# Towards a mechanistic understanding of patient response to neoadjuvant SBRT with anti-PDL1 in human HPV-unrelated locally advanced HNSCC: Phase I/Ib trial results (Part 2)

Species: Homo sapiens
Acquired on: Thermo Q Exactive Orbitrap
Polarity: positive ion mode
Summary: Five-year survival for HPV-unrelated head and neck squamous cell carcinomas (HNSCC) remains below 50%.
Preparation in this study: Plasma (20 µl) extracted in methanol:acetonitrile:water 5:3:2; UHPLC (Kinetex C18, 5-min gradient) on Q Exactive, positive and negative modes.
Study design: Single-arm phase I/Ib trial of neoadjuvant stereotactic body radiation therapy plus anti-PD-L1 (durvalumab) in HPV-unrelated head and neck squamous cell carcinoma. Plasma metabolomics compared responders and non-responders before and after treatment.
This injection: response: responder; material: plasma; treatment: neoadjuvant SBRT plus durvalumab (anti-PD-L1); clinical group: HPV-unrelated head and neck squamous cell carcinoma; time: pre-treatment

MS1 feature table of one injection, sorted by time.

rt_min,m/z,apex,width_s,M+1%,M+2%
0.63,748.855,2.1e5,1,-,-
0.63,151.005,2.1e5,3,-,-
0.63,816.843,1.9e5,1,-,-
0.63,118.984,1.9e5,2,-,-
0.63,700.356,1.8e5,1,-,-
0.63,307.892,1.8e5,2,-,-
0.63,508.857,1.7e5,1,-,-
0.63,666.362,1.5e5,1,-,-
0.63,712.819,1.3e5,1,-,-
0.63,884.830,1.2e5,1,-,-
0.63,360.901,1.2e5,2,-,-
0.63,474.939,9.5e4,2,-,-
0.63,835.829,4.3e5,1,-,-
0.63,869.822,3.7e5,1,-,-
0.63,903.816,3.5e5,1,-,-
0.63,259.064,2.4e5,2,-,-
0.63,531.012,1.8e5,1,-,-
0.63,83.021,1.3e5,3,-,-
0.63,707.841,1.2e5,1,-,-
0.63,449.010,1.1e5,1,-,-
0.64,178.058,4.4e5,3,-,-
0.64,703.365,4.1e5,1,-,-
0.64,155.079,3.9e5,2,-,-
0.64,669.371,3.8e5,1,-,-
0.64,313.035,3.3e5,2,-,-
0.64,854.811,3.1e5,1,-,-
0.64,635.377,2.9e5,1,-,-
0.64,771.351,2.9e5,1,-,-
0.64,161.128,2.4e5,3,-,-
0.64,170.092,2.4e5,4,-,-
0.64,395.038,1.8e5,2,-,-
0.64,336.015,1.6e5,2,-,-
0.64,599.000,1.4e5,1,-,-
0.64,82.026,1.2e5,2,-,-
0.64,306.976,9.8e4,3,-,-
0.64,799.829,4.2e5,1,-,-
0.64,196.118,4.1e5,1,-,-
0.64,833.823,2.7e5,2,-,-
0.64,834.823,2.5e5,1,-,-
0.64,105.042,2.5e5,3,-,-
0.64,186.118,2.1e5,3,-,-
0.64,901.809,2.0e5,2,-,-
0.64,218.100,2.0e5,1,-,-
0.64,239.088,1.5e5,3,-,-
0.64,157.080,1.0e5,3,-,-
0.64,205.154,1.0e5,1,-,-
0.64,193.131,9.0e4,2,-,-
0.65,659.840,3.2e5,2,-,-
0.65,188.175,2.8e5,2,-,-
0.65,263.013,1.8e5,3,-,-
0.65,540.792,3.6e5,2,-,-
0.65,121.974,1.9e5,2,-,-
0.65,195.099,8.3e4,2,-,-
0.66,98.919,4.1e5,2,-,-
0.66,104.992,3.9e5,2,-,-
0.66,189.134,1.1e5,2,-,-
0.66,366.913,4.2e5,1,-,-
0.66,163.110,3.9e5,1,-,-
0.66,220.066,3.7e5,1,-,-
0.66,214.006,3.7e5,1,-,-
0.66,152.032,3.3e5,2,-,-
0.66,250.995,2.6e5,1,-,-
0.66,155.042,2.4e5,2,-,-
0.66,298.052,1.1e5,3,-,-
0.67,119.083,2.2e5,3,-,-
0.67,88.039,1.2e5,4,-,-
0.67,227.944,1.1e5,1,-,-
0.67,79.042,3.0e5,3,-,-
0.67,85.028,2.4e5,2,-,-
0.68,110.060,3.0e5,2,-,-
0.68,365.105,1.7e5,3,-,-
0.69,179.048,3.9e5,1,-,-
0.69,132.987,3.4e5,4,-,-
0.69,548.983,3.3e5,2,-,-
0.69,153.138,3.1e5,1,-,-
0.69,84.064,2.7e5,2,-,-
0.69,117.067,2.0e5,2,-,-
0.69,171.076,9.6e4,3,-,-
0.69,96.044,4.4e5,2,-,-
0.69,68.997,4.2e5,1,-,-
0.69,172.133,4.2e5,1,-,-
0.69,445.974,4.1e5,1,-,-
0.69,202.118,4.0e5,2,-,-
0.69,126.022,3.8e5,4,-,-
0.69,111.005,3.7e5,1,-,-
0.69,268.066,3.6e5,2,-,-
0.69,189.123,3.6e5,1,-,-
0.69,171.029,3.5e5,1,-,-
0.69,194.117,3.3e5,2,-,-
0.69,248.149,3.3e5,2,-,-
0.69,267.058,3.2e5,1,-,-
0.69,282.082,3.2e5,1,-,-
0.69,88.112,3.2e5,2,-,-
0.69,211.058,3.0e5,2,-,-
0.69,133.061,2.7e5,3,-,-
0.69,134.027,2.6e5,1,-,-
0.69,197.006,2.6e5,2,-,-
0.69,152.054,2.6e5,1,-,-
0.69,637.017,2.6e5,2,-,-
0.69,122.096,2.3e5,1,-,-
0.69,112.039,1.9e5,2,-,-
0.69,192.066,1.8e5,1,-,-
0.69,258.109,1.6e5,3,-,-
0.69,142.086,1.5e5,2,-,-
0.69,149.060,1.4e5,2,-,-
0.69,218.987,1.3e5,2,-,-
0.69,143.118,1.3e5,1,-,-
0.70,315.079,3.5e5,2,-,-
0.70,634.007,3.2e5,1,-,-
0.70,654.989,2.8e5,2,-,-
0.70,148.042,2.7e5,1,-,-
0.70,103.054,2.1e5,1,-,-
0.70,143.034,2.0e5,2,-,-
0.70,455.960,1.8e5,1,-,-
0.70,224.127,1.3e5,3,-,-
0.70,124.087,7.5e4,5,-,-
0.70,462.962,4.0e5,2,-,-
0.70,743.854,4.0e5,1,-,-
0.70,733.834,3.7e5,2,-,-
0.70,328.983,2.3e5,2,-,-
0.70,459.954,2.0e5,2,-,-
0.70,757.870,1.8e5,2,-,-
0.70,495.931,1.7e5,2,-,-
0.70,181.026,1.7e5,2,-,-
0.70,103.050,1.5e5,4,-,-
0.70,719.819,1.4e5,2,-,-
0.70,742.834,1.4e5,1,-,-
0.70,305.967,1.4e5,1,-,-
0.70,195.122,1.4e5,2,-,-
0.70,430.015,1.2e5,1,-,-
0.70,84.057,9.4e4,3,-,-
0.71,332.004,2.7e5,2,-,-
0.71,291.975,2.2e5,3,-,-
0.71,423.007,2.1e5,2,-,-
0.71,415.964,2.1e5,2,-,-
0.71,278.024,1.7e5,3,-,-
0.71,217.104,1.5e5,1,-,-
0.71,866.739,1.4e5,2,-,-
0.71,735.796,1.2e5,2,-,-
0.71,261.130,1.1e5,2,-,-
0.71,844.752,9.3e4,6,-,-
0.71,872.748,3.0e5,2,27,-
0.71,677.784,2.7e5,4,-,-
0.71,227.079,1.8e5,2,-,-
0.71,431.000,1.3e5,2,-,-
0.71,306.912,1.0e5,1,-,-
0.71,314.962,8.3e4,4,-,-
0.71,334.974,7.1e4,2,-,-
0.72,417.061,2.9e5,2,-,-
0.72,167.013,2.7e5,3,-,-
0.72,439.043,2.3e5,2,-,-
0.72,816.821,2.0e5,2,-,-
0.72,125.986,1.6e5,3,-,-
0.72,316.938,1.5e5,2,-,-
0.72,354.954,1.1e5,2,-,-
0.72,210.009,1.0e5,9,-,-
0.72,75.080,7.1e4,6,-,-
0.72,307.910,7.0e4,2,-,-
0.72,304.024,6.5e4,8,-,-
0.72,180.086,6.4e4,2,-,-
0.72,716.699,3.0e5,2,40,-
0.72,262.997,2.9e5,20,-,-
0.72,111.039,2.7e5,8,-,-
0.72,174.957,2.5e5,7,-,-
0.72,838.802,1.8e5,1,-,-
0.72,139.018,1.7e5,2,-,-
0.72,261.010,1.6e5,2,-,-
0.72,215.983,1.4e5,4,-,-
0.72,142.948,1.4e5,2,-,-
0.72,122.547,1.3e5,1,-,-
0.72,176.953,1.1e5,7,-,-
0.72,281.008,8.7e4,16,-,-
0.72,756.717,5.2e4,2,-,-
0.73,748.697,1.3e5,5,-,-
0.73,102.535,6.3e4,4,-,-
0.73,187.931,5.8e4,5,-,-
0.73,156.984,5.5e4,2,-,-
0.73,125.071,4.2e4,8,-,-
0.73,359.903,3.6e4,2,-,-
0.73,687.829,2.1e5,7,-,-
0.73,377.377,1.7e5,4,43,-
0.73,539.868,1.6e5,4,-,-
0.73,657.819,1.5e5,3,-,-
0.73,487.870,1.2e5,3,-,-
0.73,171.099,1.1e5,25,-,-
0.73,167.047,1.0e5,3,-,-
0.73,217.979,7.7e4,2,-,-
0.73,747.698,6.7e4,4,-,-
0.73,375.878,6.3e4,4,-,-
0.73,707.669,6.1e4,4,-,-
0.73,762.672,4.4e4,3,-,-
0.74,75.063,1.8e5,10,-,-
0.74,140.011,1.6e5,5,-,-
0.74,367.892,1.4e5,3,-,-
0.74,673.812,1.4e5,3,-,-
0.74,189.066,1.2e5,3,-,-
0.74,243.099,8.3e4,3,-,-
0.74,342.957,7.1e4,3,-,-
0.74,272.951,5.7e4,2,-,-
0.74,750.694,4.7e4,4,-,-
0.74,750.812,2.8e4,2,-,-
0.74,655.801,2.1e5,3,-,-
0.74,401.994,5.6e4,3,-,-
0.74,300.946,4.8e4,2,-,-
0.74,749.697,4.4e4,4,-,-
0.74,354.285,4.3e4,2,-,-
0.74,669.700,4.0e4,3,-,-
0.75,192.053,4.0e5,3,-,-
0.75,148.039,1.2e5,3,-,-
0.75,219.040,1.1e5,3,-,-
0.75,444.852,8.6e4,4,-,-
0.75,187.050,7.1e4,2,-,-
0.75,317.948,6.4e4,2,-,-
0.75,75.044,4.5e4,4,-,-
0.75,114.016,3.7e4,3,-,-
0.75,109.101,3.3e4,3,-,-
0.75,712.751,2.6e5,5,-,-
0.75,97.076,1.4e5,11,-,-
0.75,85.763,5.3e4,3,-,-
0.75,85.078,5.3e4,6,-,-
0.75,729.760,3.4e4,2,-,-
0.77,174.953,7.5e4,5,-,-
0.77,81.045,4.6e4,6,-,-
0.77,235.071,4.1e4,4,-,-
0.77,152.995,3.4e4,2,-,-
0.77,94.045,2.2e5,9,-,-
0.77,189.928,3.3e4,1,-,-
0.77,128.107,2.8e4,3,-,-
0.78,381.985,5.0e4,7,-,-
0.78,70.013,4.6e4,5,-,-
0.78,308.908,4.5e4,4,-,-
0.78,347.938,4.5e4,2,-,-
0.78,165.983,4.5e4,8,-,-
0.78,99.055,3.7e4,4,-,-
0.78,110.522,4.2e4,5,-,-
0.79,137.046,4.1e5,2,-,-
0.79,643.034,2.3e5,3,-,-
0.79,333.001,1.6e5,6,-,-
0.79,218.978,1.5e5,8,-,-
0.79,689.844,1.1e5,5,-,-
0.79,295.024,6.6e4,7,-,-
0.79,497.927,5.9e4,4,-,-
0.79,218.023,5.9e4,3,-,-
0.79,141.989,5.7e4,6,-,-
0.79,282.930,5.6e4,6,-,-
0.79,444.999,4.9e4,4,-,-
0.79,318.013,4.0e4,5,-,-
0.79,719.855,3.7e4,3,-,-
0.79,331.007,4.4e5,15,-,-
0.79,216.981,4.3e5,8,-,-
0.79,332.004,4.1e5,14,-,-
0.79,462.962,3.2e5,4,-,-
0.79,763.827,2.7e5,2,-,-
0.79,423.007,2.2e5,6,-,-
0.79,172.956,2.2e5,8,-,-
0.79,795.849,2.2e5,2,-,-
0.79,655.988,2.0e5,4,36,-
0.79,654.988,1.9e5,3,-,-
0.79,281.922,1.8e5,7,-,-
0.79,272.007,1.7e5,7,-,-
0.79,165.055,1.5e5,2,-,-
0.79,495.930,1.5e5,4,-,-
0.79,313.034,1.4e5,4,-,-
0.79,123.055,1.4e5,11,-,-
0.79,133.032,1.2e5,2,-,-
0.79,460.961,1.1e5,4,-,-
0.79,431.000,1.0e5,3,-,-
0.79,213.983,8.4e4,6,-,-
0.79,329.006,8.2e4,14,-,-
0.79,637.016,8.0e4,3,-,-
0.79,140.991,7.9e4,8,-,-
0.79,652.988,7.4e4,3,-,-
0.79,645.818,6.5e4,9,-,-
0.79,181.026,6.0e4,3,-,-
0.79,864.720,5.9e4,5,-,-
0.79,249.018,5.6e4,8,-,-
0.79,132.987,5.0e4,2,-,-
0.79,701.845,4.6e4,4,-,-
0.79,324.946,4.5e4,5,-,-
0.79,231.993,4.4e4,1,-,-
0.79,452.010,4.4e4,3,-,-
0.79,232.953,3.9e4,5,-,-
0.79,207.980,3.6e4,5,-,-
0.79,148.023,3.6e4,4,-,-
0.79,125.096,3.0e4,4,-,-
0.80,177.951,1.7e5,10,-,-
0.80,131.985,7.5e4,7,-,-
0.80,835.059,5.3e4,2,-,-
0.80,256.030,4.7e4,7,-,-
0.80,193.965,4.4e4,4,-,-
0.80,153.993,4.0e4,4,-,-
0.80,463.960,4.1e5,4,-,-
0.80,181.014,1.7e5,6,-,-
0.80,169.006,1.1e5,8,-,-
0.80,132.957,1.0e5,6,-,-
0.80,677.970,8.0e4,3,-,-
0.80,325.006,7.3e4,5,-,-
0.80,155.003,6.5e4,6,-,-
0.80,183.020,6.5e4,8,-,-
0.80,623.026,6.0e4,5,-,-
0.80,134.928,5.0e4,6,-,-
0.80,135.003,5.0e4,3,-,-
0.80,672.830,4.1e4,3,-,-
0.80,232.988,4.0e4,4,-,-
0.81,117.102,3.1e5,5,-,-
0.81,131.533,2.1e5,3,-,-
0.81,134.039,1.9e5,4,-,-
0.81,172.004,1.9e5,8,-,-
0.81,450.959,1.7e5,4,-,-
0.81,464.956,1.4e5,5,-,-
0.81,108.023,1.2e5,6,-,-
0.81,99.092,1.1e5,6,-,-
0.81,115.086,1.0e5,13,-,-
0.81,455.959,1.0e5,5,-,-
0.81,89.071,1.0e5,8,-,-
0.81,168.982,8.2e4,7,-,-
0.81,264.964,7.5e4,5,-,-
0.81,342.029,7.2e4,4,-,-
0.81,87.055,5.9e4,39,-,-
0.81,129.102,5.7e4,7,-,-
0.81,109.022,5.1e4,4,-,-
0.81,145.990,5.0e4,6,-,-
0.81,90.091,5.0e4,5,-,-
0.81,561.937,4.2e4,4,-,-
0.81,103.086,4.1e4,5,-,-
0.81,211.008,3.6e4,4,-,-
0.82,106.086,1.2e5,3,-,-
0.82,132.531,7.7e4,7,-,-
0.82,107.019,7.4e4,7,-,-
0.82,119.081,5.4e4,6,-,-
0.82,162.034,4.9e4,2,-,-
0.82,236.956,3.4e4,2,-,-
0.82,473.949,2.3e5,11,-,-
0.82,113.071,1.5e5,52,-,-
0.82,130.978,1.4e5,7,-,-
0.82,322.948,1.2e5,6,-,-
0.82,151.035,9.0e4,6,-,-
0.82,106.520,8.6e4,7,-,-
0.82,277.972,7.4e4,8,-,-
0.82,475.945,7.3e4,11,-,-
0.82,124.956,7.1e4,8,-,-
0.82,130.988,7.1e4,7,-,-
0.82,180.034,6.7e4,3,-,-
0.82,181.033,6.7e4,5,-,-
0.82,148.988,6.5e4,11,-,-
0.82,321.997,5.6e4,5,-,-
0.82,129.980,4.8e4,10,-,-
0.82,183.029,4.8e4,3,-,-
0.82,188.978,4.3e4,2,-,-
0.82,316.941,4.2e4,3,-,-
0.82,100.957,4.2e4,6,-,-
0.82,171.034,4.1e4,2,-,-
0.82,167.017,3.4e4,2,-,-
0.83,315.079,1.4e5,7,-,-
0.83,415.964,1.3e5,9,-,-
0.83,127.979,1.3e5,7,-,-
0.83,301.003,1.2e5,8,-,-
0.83,159.013,8.9e4,3,-,-
0.83,388.955,7.3e4,11,-,-
0.83,283.919,6.9e4,6,-,-
0.83,317.939,6.8e4,5,-,-
0.83,237.955,5.9e4,5,-,-
0.83,184.026,5.5e4,3,-,-
0.83,387.957,5.1e4,6,-,-
0.83,166.018,4.6e4,3,-,-
0.83,616.038,4.1e4,3,-,-
0.83,107.518,4.0e4,7,-,-
0.83,112.967,3.5e4,2,-,-
0.83,319.014,8.4e4,9,-,-
0.83,176.983,6.0e4,9,-,-
0.83,187.126,4.1e4,53,-,-
0.83,190.029,3.5e4,3,-,-
0.84,233.982,5.0e4,5,-,-
0.84,146.118,3.8e4,3,-,-
0.84,186.993,3.5e4,2,-,-
0.84,109.515,6.3e4,5,-,-
0.84,145.097,5.4e4,3,-,-
0.84,140.082,4.9e4,5,-,-
0.84,179.093,4.0e4,4,-,-
0.85,134.117,8.9e4,6,-,-
0.85,152.939,5.8e4,7,-,-
0.86,169.035,3.5e5,2,-,-
0.86,169.977,4.3e4,3,-,-
0.86,391.987,2.9e4,2,-,-
0.86,286.983,4.8e4,15,-,-
0.86,88.503,3.3e4,3,-,-
0.86,237.087,3.1e4,2,-,-
0.87,702.888,3.9e4,5,-,-
0.87,763.827,3.3e5,2,18,-
0.87,615.034,3.3e5,3,16,-
0.87,212.007,2.7e5,3,-,-
0.87,308.021,2.4e5,2,-,-
0.87,133.032,2.2e5,2,-,-
0.87,125.023,2.0e5,2,-,-
0.87,229.155,1.5e5,2,-,-
0.87,152.034,1.4e5,2,-,-
0.87,235.092,1.3e5,6,-,-
0.87,349.017,1.1e5,34,-,-
0.87,539.955,1.0e5,3,-,-
0.87,459.954,9.6e4,10,-,-
